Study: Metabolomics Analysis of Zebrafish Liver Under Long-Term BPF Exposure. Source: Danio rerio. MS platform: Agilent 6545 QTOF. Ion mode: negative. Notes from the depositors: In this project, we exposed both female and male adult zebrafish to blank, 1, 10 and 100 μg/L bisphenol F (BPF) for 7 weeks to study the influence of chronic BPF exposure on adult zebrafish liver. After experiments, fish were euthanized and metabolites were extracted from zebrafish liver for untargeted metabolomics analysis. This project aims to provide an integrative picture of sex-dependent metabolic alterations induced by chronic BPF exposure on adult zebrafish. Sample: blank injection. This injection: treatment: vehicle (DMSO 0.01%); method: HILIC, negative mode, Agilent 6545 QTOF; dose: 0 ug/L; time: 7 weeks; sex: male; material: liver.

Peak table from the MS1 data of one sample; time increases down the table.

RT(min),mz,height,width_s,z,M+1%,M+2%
5.99,174.0,3.5e2,21,-,-,-
5.99,187.1,2.6e2,10,-,-,-
6.33,121.0,3.5e2,7,-,-,-
6.36,215.1,3.1e2,12,-,-,-
6.46,167.0,3.1e2,6,-,-,-
6.54,328.0,3.1e2,15,-,-,-
6.56,143.1,3.4e2,25,-,-,-
6.58,143.0,2.9e2,14,-,-,-
6.61,173.0,3.1e2,4,-,-,-
6.61,101.0,2.8e2,14,-,-,-
6.61,221.1,2.6e2,6,-,-,-
6.66,496.2,3.0e2,8,-,-,-
6.71,237.1,3.3e2,8,-,-,-
6.71,89.0,3.3e2,10,-,-,-
6.74,173.0,3.0e2,9,-,-,-
6.79,344.9,3.1e2,4,-,-,-
6.82,560.9,2.9e2,8,-,-,-
6.89,321.1,3.2e2,4,-,-,-
6.97,173.0,2.9e2,8,-,-,-
7.06,165.0,3.1e2,9,-,-,-
7.11,87.0,3.4e2,8,-,-,-
7.12,157.1,3.4e2,5,-,-,-
7.17,79.0,3.3e2,8,-,-,-
7.21,173.0,3.3e2,14,-,-,-
7.29,649.2,3.5e2,5,-,-,-
7.29,85.0,3.1e2,36,-,-,-
7.35,208.9,3.1e2,23,-,-,-
7.45,521.0,3.3e2,5,-,-,-
7.45,121.0,2.6e2,5,-,-,-
7.47,443.1,3.0e2,13,-,-,-
7.57,87.0,2.5e2,8,-,-,-
7.60,315.0,3.3e2,13,-,-,-
7.64,81.0,2.8e2,11,-,-,-
7.65,231.0,3.3e2,6,-,-,-
7.67,254.9,3.4e2,7,-,-,-
7.72,357.0,2.7e2,5,-,-,-
7.90,143.1,2.7e2,10,-,-,-
7.93,293.2,3.0e2,18,-,-,-
7.97,171.0,3.1e2,8,-,-,-
7.97,121.0,2.6e2,8,-,-,-
8.03,117.0,3.1e2,10,-,-,-
8.08,143.9,3.1e2,14,-,-,-
8.12,147.0,3.5e2,16,-,-,-
8.38,85.0,3.1e2,75,-,-,-
8.63,157.1,2.6e2,6,-,-,-
8.65,204.9,3.4e2,6,-,-,-
8.90,157.1,2.7e2,7,-,-,-
9.06,293.2,2.8e2,14,-,-,-
9.23,166.1,3.1e2,4,-,-,-
9.23,123.0,2.6e2,8,-,-,-
9.56,143.1,2.8e2,10,-,-,-
10.24,339.9,3.2e2,26,-,-,-
10.29,85.0,3.4e2,10,-,-,-
10.41,133.0,3.0e2,6,-,-,-
10.42,145.0,3.1e2,10,-,-,-
10.54,143.1,2.6e2,10,-,-,-
10.55,133.0,2.5e2,9,-,-,-
10.64,115.1,3.1e2,30,-,-,-
10.90,85.0,2.8e2,9,-,-,-
11.00,157.1,3.2e2,8,-,-,-
11.04,339.9,3.2e2,32,-,-,-
11.32,194.9,2.4e2,7,-,-,-
11.40,250.0,3.1e2,14,-,-,-
11.42,339.9,3.0e2,15,-,-,-
11.55,194.9,2.5e2,11,-,-,-
11.65,85.0,2.8e2,13,-,-,-
11.91,97.0,3.4e2,13,-,-,-
12.00,115.1,2.7e2,8,-,-,-
12.51,133.0,2.7e2,12,-,-,-
13.42,97.0,3.5e2,45,-,-,-
13.56,293.2,2.8e2,14,-,-,-
14.45,97.0,2.6e2,13,-,-,-
14.70,293.2,3.0e2,26,-,-,-
15.25,337.9,2.7e2,12,-,-,-
15.36,97.0,2.5e2,9,-,-,-
15.48,337.9,2.9e2,12,-,-,-
15.98,97.0,3.4e2,12,-,-,-
16.13,281.0,3.5e2,18,-,-,-
16.16,415.0,2.7e2,23,-,-,-
16.36,246.0,2.8e2,21,-,-,-
16.38,196.0,2.9e2,25,-,-,-
16.53,281.0,3.2e2,5,-,-,-
16.59,85.0,2.8e2,37,-,-,-
16.63,183.0,3.0e2,14,-,-,-
16.79,491.0,3.3e2,27,-,-,-
17.04,325.0,3.3e2,17,-,-,-
17.13,103.0,3.4e2,7,-,-,-
17.19,183.0,2.9e2,10,-,-,-
17.28,246.0,2.8e2,11,-,-,-
17.46,196.0,3.2e2,48,-,-,-
17.64,246.0,3.2e2,13,-,-,-
17.64,325.0,3.0e2,11,-,-,-
17.68,183.0,2.7e2,10,-,-,-
17.81,85.0,3.2e2,21,-,-,-
17.93,325.0,2.7e2,16,-,-,-
17.98,281.0,3.2e2,80,-,-,-
18.06,85.0,2.9e2,12,-,-,-
18.09,491.0,2.6e2,24,-,-,-
18.16,246.0,2.9e2,8,-,-,-
18.21,325.0,2.7e2,5,-,-,-
18.26,196.0,2.8e2,30,-,-,-
18.36,325.0,3.0e2,31,-,-,-
18.56,183.0,2.6e2,14,-,-,-
18.58,95.0,3.0e2,17,-,-,-
18.73,495.0,2.3e2,8,-,-,-
18.81,265.0,3.1e2,16,-,-,-
18.88,95.0,2.6e2,11,-,-,-
18.93,103.0,3.3e2,17,-,-,-
19.11,85.0,3.2e2,25,-,-,-
19.18,281.0,3.3e2,32,-,-,-
19.23,103.0,3.2e2,17,-,-,-
19.25,325.0,2.6e2,13,-,-,-
19.28,95.0,3.5e2,11,-,-,-
19.46,325.0,2.6e2,6,-,-,-
19.48,196.0,3.4e2,38,-,-,-
19.60,246.0,3.1e2,7,-,-,-
19.66,103.0,3.2e2,11,-,-,-
19.71,491.0,2.8e2,42,-,-,-
19.75,265.0,2.9e2,14,-,-,-
19.83,129.0,2.8e2,8,-,-,-
19.95,103.0,3.3e2,9,-,-,-
19.96,196.0,3.2e2,12,-,-,-
20.05,281.0,3.0e2,14,-,-,-
20.16,85.0,3.1e2,12,-,-,-
20.18,325.0,3.2e2,14,-,-,-
20.35,196.0,3.1e2,22,-,-,-
20.51,495.0,2.4e2,10,-,-,-
20.68,491.0,3.3e2,40,-,-,-
20.83,196.0,2.6e2,6,-,-,-
20.86,246.0,3.4e2,10,-,-,-
20.95,95.0,2.5e2,6,-,-,-
20.96,196.0,2.8e2,5,-,-,-
21.06,491.0,2.8e2,21,-,-,-
21.10,957.0,2.8e2,8,-,-,-
21.13,95.0,3.5e2,20,-,-,-
21.21,103.0,3.5e2,17,-,-,-
21.45,196.0,3.3e2,16,-,-,-
21.65,491.0,2.8e2,20,-,-,-
21.70,95.0,3.1e2,20,-,-,-
21.70,265.0,2.5e2,4,-,-,-
21.75,325.0,2.6e2,10,-,-,-
21.80,85.0,3.4e2,23,-,-,-
22.02,196.0,2.9e2,11,-,-,-
22.03,85.0,3.1e2,11,-,-,-
22.12,103.0,3.0e2,16,-,-,-
22.18,95.0,2.6e2,10,-,-,-
22.33,95.0,3.3e2,13,-,-,-
22.42,325.0,3.0e2,8,-,-,-
22.50,265.0,2.6e2,10,-,-,-
22.53,491.0,3.2e2,31,-,-,-
22.57,103.0,3.1e2,18,-,-,-
22.67,325.0,3.0e2,11,-,-,-
22.72,196.0,3.3e2,26,-,-,-
22.73,246.0,2.8e2,12,-,-,-
22.73,85.0,2.5e2,6,-,-,-
22.95,491.0,3.4e2,22,-,-,-
22.95,325.0,3.1e2,18,-,-,-
23.10,957.0,2.9e2,12,-,-,-
23.17,103.0,3.2e2,13,-,-,-
23.17,95.0,2.9e2,17,-,-,-
23.17,246.0,2.2e2,10,-,-,-
23.20,281.0,3.1e2,68,-,-,-
23.52,325.0,2.7e2,5,-,-,-
23.52,495.0,2.6e2,6,-,-,-
23.65,85.0,3.3e2,47,-,-,-
